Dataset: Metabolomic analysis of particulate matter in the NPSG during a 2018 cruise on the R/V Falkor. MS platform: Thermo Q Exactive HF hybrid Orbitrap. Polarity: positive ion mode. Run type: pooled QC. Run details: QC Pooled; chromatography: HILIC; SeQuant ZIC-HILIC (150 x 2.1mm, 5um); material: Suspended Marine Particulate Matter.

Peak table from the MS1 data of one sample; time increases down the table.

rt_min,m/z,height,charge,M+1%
20.53,239.089,3.5e4,-,-
20.54,95.049,6.6e4,-,-
20.54,163.996,4.8e4,-,-
20.54,399.199,3.7e4,-,-
20.55,80.948,1.2e5,-,-
20.55,288.924,7.3e4,-,-
20.55,187.978,6.4e4,-,-
20.55,293.136,4.4e4,-,-
20.57,129.332,1.3e5,-,-
20.57,136.022,4.9e4,-,-
20.57,313.163,4.6e4,-,-
20.57,219.956,3.5e4,-,-
20.58,416.871,2.3e5,-,-
20.58,121.966,1.6e5,-,-
20.58,482.842,1.5e5,-,-
20.58,333.902,1.4e5,-,-
20.58,286.924,1.2e5,-,-
20.58,83.038,1.1e5,-,-
20.58,123.965,7.4e4,-,-
20.58,78.956,7.0e4,-,-
20.58,141.001,7.0e4,-,-
20.58,325.163,5.6e4,-,-
20.58,120.941,5.3e4,-,-
20.60,165.012,1.6e5,-,-
20.60,253.917,1.1e5,-,-
20.60,152.047,5.6e4,-,-
20.60,95.049,5.3e4,-,-
20.62,334.898,1.3e5,-,-
20.62,227.970,1.1e5,-,-
20.62,351.899,8.8e4,-,-
20.63,160.965,2.5e5,1,20
20.63,425.853,1.7e5,-,-
20.63,116.071,1.2e5,-,-
20.65,229.950,2.1e5,-,-
20.65,458.827,9.8e4,-,-
20.65,376.878,8.5e4,-,-
20.65,484.840,5.9e4,-,-
20.65,184.170,5.4e4,-,-
20.66,327.142,1.0e5,-,-
20.66,326.884,8.2e4,-,-
20.66,122.072,6.9e4,-,-
20.66,95.061,5.6e4,-,-
20.66,206.915,5.0e4,-,-
20.67,91.543,1.5e5,-,-
20.67,271.115,1.0e5,-,-
20.67,588.807,7.0e4,-,-
20.69,103.051,1.0e5,-,-
20.69,254.914,9.7e4,-,-
20.69,267.121,8.8e4,-,-
20.69,184.920,5.5e4,-,-
20.71,294.874,1.3e5,-,-
20.71,188.948,8.0e4,-,-
20.72,242.914,2.5e5,-,-
20.72,189.957,1.1e5,-,-
20.72,341.157,1.1e5,-,-
20.72,186.912,1.1e5,-,-
20.74,60.045,2.7e5,-,-
20.74,398.841,1.4e5,-,-
20.74,83.536,1.1e5,-,-
20.75,111.040,1.4e5,-,-
20.75,64.987,1.1e5,-,-
20.75,497.831,8.7e4,-,-
20.76,426.851,1.6e5,-,-
20.76,226.905,1.2e5,-,-
20.76,90.526,1.1e5,-,-
20.76,123.010,9.0e4,-,-
20.76,235.850,8.9e4,-,-
20.76,824.763,8.1e4,-,-
20.76,294.913,7.7e4,-,-
20.78,85.077,9.4e4,-,-
20.80,697.320,1.9e5,-,-
20.80,142.967,9.5e4,-,-
20.80,269.136,9.2e4,-,-
20.80,60.056,9.1e4,-,-
20.80,163.978,8.8e4,-,-
20.80,560.358,8.6e4,-,-
20.81,440.830,2.2e5,-,-
20.81,332.869,1.7e5,-,-
20.81,352.876,1.2e5,-,-
20.81,418.847,1.1e5,-,-
20.81,317.916,9.5e4,-,-
20.82,253.105,1.8e5,-,-
20.82,329.157,1.3e5,-,-
20.84,532.815,2.7e5,-,-
20.84,455.846,2.1e5,-,-
20.84,382.867,2.0e5,-,-
20.84,454.843,1.4e5,-,-
20.84,84.964,1.2e5,-,-
20.84,128.876,1.2e5,-,-
20.84,139.123,1.1e5,-,-
20.84,228.941,1.0e5,-,-
20.86,129.031,2.5e5,-,-
20.86,283.115,1.2e5,-,-
20.86,211.094,1.0e5,-,-
20.86,505.839,9.5e4,-,-
20.86,212.033,9.2e4,-,-
20.86,295.152,7.6e4,-,-
20.87,885.294,1.4e5,-,-
20.87,227.283,1.1e5,-,-
20.88,438.865,2.2e5,-,-
